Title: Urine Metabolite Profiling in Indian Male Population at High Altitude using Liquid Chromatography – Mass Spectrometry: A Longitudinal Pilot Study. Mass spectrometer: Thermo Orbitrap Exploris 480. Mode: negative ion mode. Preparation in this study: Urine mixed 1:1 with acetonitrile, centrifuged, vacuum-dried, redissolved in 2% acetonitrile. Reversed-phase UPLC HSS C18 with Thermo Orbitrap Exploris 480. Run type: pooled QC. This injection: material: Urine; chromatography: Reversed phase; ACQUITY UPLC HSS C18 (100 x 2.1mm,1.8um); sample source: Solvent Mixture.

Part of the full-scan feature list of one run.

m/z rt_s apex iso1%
657.220 432 3.4e6 -
530.295 432 3.2e6 -
731.292 432 2.9e6 -
661.215 432 2.4e6 -
821.356 432 2.2e6 -
235.133 433 1.5e7 -
299.095 433 1.5e7 -
745.362 433 1.0e7 47
681.238 433 9.9e6 31
673.251 433 9.2e6 34
655.241 433 8.8e6 -
633.220 433 6.7e6 26
497.274 433 6.2e6 -
669.220 433 4.1e6 -
157.123 433 4.0e6 -
605.189 433 3.9e6 -
669.275 433 3.0e6 -
392.235 433 2.4e6 -
381.027 433 2.1e6 -
458.210 433 2.0e6 -
195.102 433 2.0e6 -
405.175 434 1.6e7 17
341.069 434 1.4e7 -
441.157 434 9.2e6 -
179.071 434 7.8e6 -
342.100 434 6.5e6 -
753.331 434 6.1e6 38
407.191 434 5.8e6 -
659.236 434 5.7e6 -
290.142 434 5.4e6 -
839.404 434 4.8e6 -
767.311 434 3.9e6 -
711.230 434 3.8e6 -
727.297 434 3.3e6 -
845.414 434 2.5e6 -
743.347 434 2.4e6 -
463.232 435 1.4e7 -
855.399 435 1.2e7 -
281.138 435 1.1e7 -
771.342 435 8.1e6 47
895.394 435 8.1e6 -
355.102 435 7.3e6 -
841.383 435 4.1e6 -
843.399 435 3.8e6 -
857.415 435 3.5e6 -
473.180 435 3.1e6 -
915.455 435 2.8e6 -
853.383 435 2.4e6 -
548.161 435 2.4e6 -
354.100 436 1.7e7 -
212.128 436 1.6e7 -
769.326 436 1.3e7 28
408.147 436 1.2e7 -
532.310 436 1.0e7 45
488.256 436 8.0e6 -
529.263 436 7.8e6 33
403.232 436 6.6e6 -
162.022 436 6.6e6 -
355.175 436 6.0e6 -
220.967 436 5.4e6 -
367.211 436 4.8e6 -
267.090 436 4.2e6 -
396.184 436 4.2e6 -
759.342 436 3.4e6 -
507.222 436 3.4e6 -
373.258 436 3.1e6 -
817.383 436 3.0e6 -
809.320 436 2.6e6 -
831.399 436 2.6e6 -
526.246 436 2.2e6 -
323.149 436 2.1e6 -
829.383 436 2.0e6 -
406.215 436 2.0e6 -
383.170 436 1.9e6 -
269.102 437 1.2e7 -
391.232 437 1.0e7 -
377.068 437 9.5e6 -
583.310 437 8.4e6 -
351.143 437 6.9e6 -
272.095 437 6.2e6 -
453.175 437 5.9e6 -
341.159 437 5.7e6 -
483.185 437 3.8e6 -
811.336 437 3.7e6 -
414.194 437 3.5e6 -
659.290 437 3.1e6 -
410.126 437 3.1e6 -
519.315 437 3.0e6 -
377.099 437 2.5e6 -
803.367 437 2.2e6 -
395.206 437 2.1e6 -
387.201 438 1.1e7 -
497.237 438 1.0e7 -
267.123 438 1.0e7 -
461.183 438 8.2e6 -
169.123 438 7.1e6 -
343.211 438 6.5e6 -
515.284 438 5.4e6 35
343.222 438 4.6e6 -
237.022 438 2.9e6 -
707.253 438 2.8e6 -
231.123 438 2.3e6 -
611.341 438 2.2e6 -
511.253 439 1.5e7 22
305.159 439 1.4e7 -
671.290 439 1.0e7 -
405.211 439 1.0e7 -
365.123 439 8.5e6 -
439.195 439 6.7e6 21
673.269 439 6.6e6 -
673.305 439 6.3e6 38
531.279 439 5.6e6 -
487.159 439 5.6e6 -
596.272 439 5.5e6 -
255.123 439 5.4e6 -
375.074 439 3.4e6 -
359.206 439 2.6e6 -
661.305 439 2.6e6 -
425.216 439 2.4e6 -
756.350 439 2.3e6 -
427.232 439 1.9e6 -
465.247 440 1.6e7 -
325.164 440 1.2e7 -
421.149 440 1.2e7 -
215.128 440 1.1e7 -
363.165 440 9.8e6 -
165.091 440 7.7e6 -
259.154 440 6.6e6 -
709.269 440 5.1e6 -
755.311 440 5.1e6 -
807.378 440 4.7e6 -
340.085 440 3.4e6 -
777.352 440 2.7e6 -
733.363 440 2.3e6 -
253.107 441 1.6e7 -
315.180 441 1.5e7 21
348.147 441 1.2e7 -
423.164 441 1.1e7 -
355.138 441 9.8e6 -
366.100 441 9.0e6 -
319.175 441 7.1e6 23
661.269 441 6.9e6 -
460.225 441 6.6e6 -
487.217 441 4.1e6 -
266.035 441 4.1e6 -
729.295 441 3.4e6 -
699.285 441 3.1e6 -
411.183 441 2.8e6 -
381.190 441 2.6e6 -
422.126 441 2.6e6 -
801.352 441 2.5e6 -
267.159 441 2.2e6 -
442.189 442 1.7e7 -
509.273 442 1.6e7 -
417.175 442 1.3e7 23
663.285 442 1.2e7 -
441.138 442 1.0e7 -
751.316 442 8.3e6 43
349.200 442 8.1e6 -
825.352 442 6.2e6 -
853.420 442 5.9e6 -
528.262 442 5.2e6 -
383.206 442 4.7e6 -
411.164 442 4.5e6 -
749.394 442 3.7e6 -
437.180 442 3.0e6 -
700.299 442 2.9e6 -
356.116 442 2.9e6 -
697.269 442 2.6e6 -
379.211 442 2.2e6 -
781.326 442 2.0e6 -
711.285 443 1.1e7 -
167.107 443 1.0e7 -
731.311 443 9.7e6 -
485.237 443 7.9e6 -
757.326 443 6.5e6 -
213.149 443 5.5e6 -
379.115 443 5.0e6 -
265.143 443 4.1e6 -
641.352 443 3.9e6 -
773.357 443 3.7e6 -
809.393 443 2.7e6 -
545.259 443 2.5e6 -
444.194 443 2.5e6 -
350.163 444 1.7e7 -
477.232 444 6.0e6 -
811.409 444 5.3e6 -
546.290 444 4.6e6 33
272.128 444 4.5e6 -
181.123 444 4.2e6 -
423.147 444 3.0e6 -
719.347 444 2.6e6 -
447.185 444 2.2e6 -
697.305 444 2.1e6 -
467.263 445 1.6e7 24
553.227 445 1.4e7 24
497.274 445 1.3e7 31
567.315 445 1.2e7 35
327.180 445 1.1e7 -
663.357 445 1.1e7 -
